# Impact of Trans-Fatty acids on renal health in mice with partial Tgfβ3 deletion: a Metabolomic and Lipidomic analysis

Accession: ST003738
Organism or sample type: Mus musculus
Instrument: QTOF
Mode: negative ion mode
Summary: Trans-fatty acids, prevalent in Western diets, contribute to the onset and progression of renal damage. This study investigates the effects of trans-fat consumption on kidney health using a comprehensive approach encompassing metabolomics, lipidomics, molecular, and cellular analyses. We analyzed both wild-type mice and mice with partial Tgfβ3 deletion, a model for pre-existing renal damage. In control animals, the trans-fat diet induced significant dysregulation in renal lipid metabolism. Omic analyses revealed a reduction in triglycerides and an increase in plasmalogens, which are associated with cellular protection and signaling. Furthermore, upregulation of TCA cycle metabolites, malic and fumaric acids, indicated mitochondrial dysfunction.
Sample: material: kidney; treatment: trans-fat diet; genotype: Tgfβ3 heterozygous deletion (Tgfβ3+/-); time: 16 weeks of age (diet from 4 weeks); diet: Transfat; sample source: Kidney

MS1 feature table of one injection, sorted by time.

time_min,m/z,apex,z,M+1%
29.05,339.877,1.2e3,-,-
29.05,291.885,1.1e3,-,-
29.07,336.876,2.5e3,-,-
29.07,324.888,2.2e3,-,-
29.07,262.911,1.1e3,-,-
29.07,1028.122,9.7e2,-,-
29.12,143.949,1.0e3,-,-
29.13,248.885,1.2e3,-,-
29.15,219.951,1.4e3,-,-
29.15,236.928,1.3e3,-,-
29.17,392.886,1.1e3,-,-
29.17,56.964,9.7e2,-,-
29.18,340.984,1.1e3,-,-
29.20,229.917,1.2e3,-,-
29.20,656.031,1.1e3,-,-
29.22,188.933,2.0e3,-,-
29.22,121.030,1.5e3,-,-
29.22,296.990,1.3e3,-,-
29.22,321.895,1.1e3,-,-
29.22,250.145,9.6e2,-,-
29.22,582.879,9.5e2,-,-
29.23,166.866,1.1e3,-,-
29.23,57.961,1.1e3,-,-
29.23,201.893,9.6e2,-,-
29.25,460.000,1.5e3,-,-
29.25,152.899,1.4e3,-,-
29.27,451.969,9.7e2,-,-
29.28,336.865,2.3e3,-,-
29.28,295.991,1.3e3,-,-
29.30,140.996,1.0e3,-,-
29.30,267.935,9.8e2,-,-
29.32,191.950,2.9e3,-,-
29.32,482.814,1.5e3,-,-
29.32,480.815,1.0e3,-,-
29.32,196.920,9.9e2,-,-
29.33,606.038,2.1e3,-,-
29.33,305.864,1.4e3,-,-
29.33,384.862,1.3e3,-,-
29.35,246.936,9.7e2,-,-
29.37,342.844,9.7e2,-,-
29.37,119.932,9.6e2,-,-
29.38,305.862,1.9e3,-,-
29.38,344.863,9.5e2,-,-
29.40,336.860,2.2e3,-,-
29.40,336.876,2.0e3,-,-
29.43,188.947,1.8e3,-,-
29.45,100.953,3.8e3,-,-
29.45,437.815,2.1e3,-,-
29.45,88.934,1.0e3,-,-
29.47,211.918,2.1e3,-,-
29.47,342.851,1.3e3,-,-
29.47,888.939,1.2e3,-,-
29.47,367.903,1.1e3,-,-
29.47,184.890,9.4e2,-,-
29.48,164.837,1.1e3,-,-
29.48,290.932,1.0e3,-,-
29.48,455.794,9.8e2,-,-
29.50,339.876,1.3e3,-,-
29.50,255.939,9.5e2,-,-
29.52,336.864,2.4e3,-,-
29.52,225.915,1.2e3,-,-
29.52,974.932,1.1e3,-,-
29.52,351.907,9.8e2,-,-
29.53,276.900,1.5e3,-,-
29.53,534.018,1.0e3,-,-
29.55,217.952,1.1e3,-,-
29.55,602.794,1.1e3,-,-
29.57,171.876,1.1e3,-,-
29.57,962.135,1.1e3,-,-
29.57,363.927,9.9e2,-,-
29.58,116.986,1.7e3,-,-
29.58,291.883,1.1e3,-,-
29.60,204.891,1.1e3,-,-
29.60,325.904,1.0e3,-,-
29.62,468.832,1.4e3,-,-
29.62,148.948,1.1e3,-,-
29.63,311.960,9.8e2,-,-
29.65,505.803,1.6e3,-,-
29.65,321.893,1.3e3,-,-
29.65,236.947,1.3e3,-,-
29.65,376.950,1.1e3,-,-
29.65,411.881,1.0e3,-,-
29.65,831.950,9.8e2,-,-
29.67,233.940,1.2e3,-,-
29.67,398.882,1.2e3,-,-
29.68,295.989,1.5e3,-,-
29.68,404.853,1.0e3,-,-
29.68,666.838,9.6e2,-,-
29.68,289.904,9.5e2,-,-
29.70,278.910,1.1e3,-,-
29.70,589.763,9.5e2,-,-
29.72,386.982,1.0e3,-,-
29.72,556.813,9.5e2,-,-
29.73,666.062,1.3e3,-,-
29.73,152.979,1.0e3,-,-
29.73,562.970,1.0e3,-,-
29.75,336.860,2.7e3,-,-
29.75,188.947,1.7e3,-,-
29.75,233.945,1.4e3,-,-
29.77,250.983,1.1e3,-,-
29.78,375.843,2.6e3,-,-
29.78,521.991,1.7e3,-,-
29.78,162.933,1.1e3,-,-
29.78,308.906,9.8e2,-,-
29.78,466.829,9.6e2,-,-
29.82,224.965,1.0e3,-,-
29.83,248.884,1.7e3,-,-
29.83,262.912,1.1e3,-,-
29.85,392.884,1.1e3,-,-
29.87,754.076,1.2e3,-,-
29.87,236.947,1.1e3,-,-
29.87,233.930,1.1e3,-,-
29.90,274.862,1.1e3,-,-
29.92,732.047,1.0e3,-,-
29.93,97.946,1.1e3,-,-
29.93,194.897,1.1e3,-,-
29.93,879.087,1.0e3,-,-
29.95,164.837,1.3e3,-,-
29.95,365.889,1.2e3,-,-
29.95,204.891,9.8e2,-,-
29.97,336.866,2.3e3,-,-
29.97,484.831,1.2e3,-,-
29.98,119.932,1.1e3,-,-
29.98,217.952,1.1e3,-,-
29.98,269.131,9.9e2,-,-
30.00,248.886,1.5e3,-,-
30.00,290.934,1.0e3,-,-
30.00,412.999,1.0e3,-,-
30.02,188.933,2.3e3,-,-
30.02,215.866,1.9e3,-,-
30.02,225.897,1.2e3,-,-
30.03,532.019,3.1e3,-,-
30.03,219.962,1.5e3,-,-
30.03,61.989,1.1e3,-,-
30.03,144.923,1.1e3,-,-
30.03,303.913,1.1e3,-,-
30.03,455.792,9.9e2,-,-
30.03,305.877,9.7e2,-,-
30.05,255.940,1.1e3,-,-
30.05,291.884,1.1e3,-,-
30.05,371.901,1.1e3,-,-
30.05,201.894,1.0e3,-,-
30.05,367.905,1.0e3,-,-
30.07,143.937,1.8e3,-,-
30.07,888.116,1.2e3,-,-
30.07,404.860,1.1e3,-,-
30.08,301.932,1.5e3,-,-
30.08,148.954,1.2e3,-,-
30.10,329.958,1.2e3,-,-
30.10,550.800,1.2e3,-,-
30.12,254.936,3.2e3,-,-
30.12,236.928,1.3e3,-,-
30.12,305.914,1.0e3,-,-
30.12,278.909,9.7e2,-,-
30.13,185.924,1.0e3,-,-
30.13,826.956,9.5e2,-,-
30.15,776.960,1.1e3,-,-
30.15,439.892,9.4e2,-,-
30.17,224.907,1.2e3,-,-
30.17,339.878,1.1e3,-,-
30.17,738.949,1.0e3,-,-
30.17,229.917,9.4e2,-,-
30.18,321.896,9.7e2,-,-
30.20,375.951,3.6e3,-,-
30.20,370.002,2.1e3,-,-
30.20,954.103,1.1e3,-,-
30.20,200.987,1.1e3,-,-
30.20,666.837,9.8e2,-,-
30.22,556.814,1.1e3,-,-
30.23,324.889,2.1e3,-,-
30.23,152.978,1.2e3,-,-
30.23,274.863,1.1e3,-,-
30.23,670.029,1.1e3,-,-
30.27,128.932,1.2e3,-,-
30.28,57.951,3.0e3,-,-
30.28,480.815,9.8e2,-,-
30.30,366.906,2.3e3,-,-
30.30,730.050,1.4e3,-,-
30.32,878.087,1.3e3,-,-
30.33,166.866,1.0e3,-,-
30.35,188.947,1.9e3,-,-
30.35,276.896,1.3e3,-,-
30.35,57.961,1.0e3,-,-
30.37,328.956,3.3e3,-,-
30.37,97.946,1.1e3,-,-
30.37,170.988,1.1e3,-,-
30.38,131.951,3.8e3,-,-
30.40,121.029,1.4e3,-,-
30.40,191.001,1.1e3,-,-
30.40,363.929,1.0e3,-,-
30.42,321.893,1.2e3,-,-
30.42,236.947,1.0e3,-,-
30.42,448.975,1.0e3,-,-
30.43,596.008,1.5e3,-,-
30.45,480.815,1.1e3,-,-
30.47,181.926,1.2e3,-,-
30.47,151.891,1.1e3,-,-
30.47,170.911,1.0e3,-,-
30.47,194.951,1.0e3,-,-
30.48,814.098,1.3e3,-,-
30.48,171.875,9.9e2,-,-
30.48,602.794,9.9e2,-,-
30.50,523.988,1.1e3,-,-
30.50,465.919,9.7e2,-,-
30.52,290.934,1.2e3,-,-
30.53,118.980,2.6e3,-,-
30.53,533.020,1.5e3,-,-
30.55,385.981,3.0e3,-,-
30.55,236.944,1.2e3,-,-
30.57,449.971,1.6e3,-,-
30.57,353.857,1.5e3,-,-
30.57,260.915,1.1e3,-,-
30.57,144.870,1.1e3,-,-
30.58,178.951,1.4e3,-,-
30.58,607.039,1.3e3,-,-
30.58,84.939,1.1e3,-,-
30.58,367.902,1.0e3,-,-
30.60,459.002,1.8e3,-,-
30.62,194.898,9.8e2,-,-
30.63,143.940,1.2e3,-,-
30.63,494.872,9.7e2,-,-
30.65,880.085,1.3e3,-,-
30.65,363.927,1.0e3,-,-
30.67,299.934,2.8e3,-,-
30.67,225.026,1.3e3,-,-
30.68,344.862,1.2e3,-,-
30.68,466.829,1.1e3,-,-
30.68,598.007,9.5e2,-,-
30.68,88.934,9.5e2,-,-
30.70,355.029,3.3e3,-,-
30.70,342.849,1.2e3,-,-
30.70,225.915,9.9e2,-,-
30.70,806.979,9.8e2,-,-
30.70,224.964,9.7e2,-,-
30.72,295.990,1.4e3,-,-
30.72,141.889,9.8e2,-,-
30.73,447.973,2.6e3,-,-
30.73,225.897,1.2e3,-,-
30.73,267.934,1.1e3,-,-
30.73,523.779,1.1e3,-,-
30.73,392.884,1.0e3,-,-
30.75,275.905,1.7e3,-,-
30.75,233.931,1.5e3,-,-
30.75,740.080,1.4e3,-,-
30.75,256.932,1.2e3,-,-
30.75,681.058,1.1e3,-,-
30.75,255.938,9.5e2,-,-
30.78,806.065,1.2e3,-,-
30.78,162.933,1.1e3,-,-
30.78,140.996,1.1e3,-,-
30.80,148.952,1.2e3,-,-
30.82,329.029,2.1e3,-,-
30.82,221.025,1.1e3,-,-
30.82,91.022,1.0e3,-,-
30.83,152.898,1.5e3,-,-
30.85,191.949,2.7e3,-,-
30.85,416.848,1.2e3,-,-
30.85,258.983,1.1e3,-,-
30.85,262.911,1.1e3,-,-
30.85,522.989,9.6e2,-,-
30.87,174.878,3.9e3,-,-
30.87,367.901,1.0e3,-,-
30.87,484.830,1.0e3,-,-
30.87,712.959,1.0e3,-,-
30.87,444.010,9.5e2,-,-
30.88,309.858,1.3e3,-,-
30.88,376.949,1.2e3,-,-
30.90,339.988,1.9e3,-,-
30.92,236.945,1.2e3,-,-
30.93,365.889,1.2e3,-,-
30.93,291.882,1.1e3,-,-
30.93,412.999,1.0e3,-,-
30.95,336.860,2.4e3,-,-
30.95,278.907,9.7e2,-,-
30.97,61.989,9.5e2,-,-
30.98,804.068,1.5e3,-,-
30.98,171.875,1.3e3,-,-
31.00,254.986,1.2e3,-,-
31.00,952.106,1.1e3,-,-
31.02,453.788,1.2e3,-,-
31.03,201.893,1.1e3,-,-
31.03,225.916,1.0e3,-,-
31.05,255.940,1.2e3,-,-
31.05,233.945,9.8e2,-,-
31.07,534.019,1.1e3,-,-
31.07,455.791,1.0e3,-,-
31.07,371.901,9.5e2,-,-
31.08,213.916,1.7e3,-,-
31.08,957.967,1.6e3,-,-
31.08,116.929,1.1e3,-,-
31.10,255.010,2.0e3,-,-
31.10,336.877,1.8e3,-,-
31.10,351.906,1.2e3,-,-
31.10,439.889,1.0e3,-,-
31.12,229.917,1.2e3,-,-
31.12,178.911,1.1e3,-,-
31.13,239.947,1.0e3,-,-
31.13,308.907,9.7e2,-,-
31.15,1047.936,1.4e3,-,-
31.15,805.069,1.0e3,-,-
31.17,248.884,1.5e3,-,-
31.17,330.952,1.3e3,-,-
31.17,670.780,9.9e2,-,-
31.17,344.979,9.8e2,-,-
31.17,392.882,9.7e2,-,-
31.20,180.914,1.9e3,-,-
31.20,686.767,9.9e2,-,-
31.22,336.863,2.4e3,-,-
31.23,256.934,1.6e3,-,-
31.23,573.790,1.4e3,-,-
31.25,233.931,1.1e3,-,-
31.27,321.894,1.2e3,-,-
31.28,97.946,9.5e2,-,-
31.30,250.982,1.3e3,-,-
31.30,255.937,1.0e3,-,-
31.32,305.863,1.7e3,-,-
31.32,276.898,1.3e3,-,-
31.32,260.917,1.1e3,-,-
31.33,105.014,1.5e3,-,-
31.33,303.861,1.1e3,-,-
31.33,148.951,1.1e3,-,-
31.33,225.915,1.0e3,-,-
31.33,270.976,9.9e2,-,-
31.35,162.933,1.2e3,-,-
31.35,170.911,1.1e3,-,-
31.37,312.172,1.2e3,-,-
31.37,305.915,1.1e3,-,-
31.37,1028.122,9.9e2,-,-
31.38,406.861,3.3e3,-,-
31.38,178.951,1.4e3,-,-
31.38,404.858,1.3e3,-,-
31.38,624.798,9.9e2,-,-
31.40,204.891,9.7e2,-,-
31.40,304.983,9.7e2,-,-
31.43,336.864,2.6e3,-,-
31.43,160.976,1.8e3,-,-
31.43,123.005,1.6e3,-,-
31.43,344.979,1.1e3,-,-
31.43,418.848,1.0e3,-,-
31.43,294.885,1.0e3,-,-
31.45,339.876,1.3e3,-,-
31.45,411.881,1.3e3,-,-
31.45,738.950,1.0e3,-,-
31.45,152.979,1.0e3,-,-
31.47,235.999,2.2e3,-,-
31.47,141.889,1.0e3,-,-
31.47,119.932,1.0e3,-,-
31.48,166.994,2.8e3,-,-
31.50,962.135,9.6e2,-,-
31.52,350.860,1.5e3,-,-
31.52,466.831,1.1e3,-,-
31.53,137.900,2.0e3,-,-
31.53,342.848,1.4e3,-,-
31.53,305.877,1.1e3,-,-
31.55,233.946,1.0e3,-,-
31.55,200.987,9.5e2,-,-
31.57,191.001,1.1e3,-,-
31.57,166.866,1.0e3,-,-
31.57,143.949,9.6e2,-,-
31.57,367.902,9.5e2,-,-
31.58,172.867,2.5e3,-,-
31.60,276.896,1.5e3,-,-
31.60,295.991,1.5e3,-,-
31.60,489.828,1.1e3,-,-
31.62,269.131,9.5e2,-,-
31.63,184.921,1.1e3,-,-
31.63,233.941,1.0e3,-,-
31.63,688.955,9.5e2,-,-
31.65,150.961,1.4e3,-,-
31.65,620.779,1.3e3,-,-
31.65,236.947,1.1e3,-,-
31.65,291.885,1.0e3,-,-
31.67,166.923,1.3e3,-,-
31.67,57.961,1.0e3,-,-
31.68,336.865,2.7e3,-,-
31.68,182.898,1.8e3,-,-
31.68,225.915,1.2e3,-,-
31.68,164.837,9.9e2,-,-
31.68,656.032,9.7e2,-,-
31.68,412.999,9.6e2,-,-
31.70,188.947,2.0e3,-,-
31.70,448.974,9.9e2,-,-
31.73,308.860,1.5e3,-,-
31.75,61.989,1.2e3,-,-
31.75,278.909,1.0e3,-,-
31.75,178.910,1.0e3,-,-
31.77,148.951,1.1e3,-,-
31.78,191.001,1.1e3,-,-
31.78,216.872,1.1e3,-,-
31.80,117.936,1.1e3,-,-
31.80,392.884,9.6e2,-,-
31.82,310.859,1.2e3,-,-
31.82,404.857,1.0e3,-,-
31.83,336.877,2.0e3,-,-
31.85,392.888,9.5e2,-,-
31.87,209.927,2.0e3,-,-
31.87,416.848,1.3e3,-,-
31.87,151.891,1.2e3,-,-
31.87,337.205,9.7e2,-,-
31.88,728.808,9.8e2,-,-
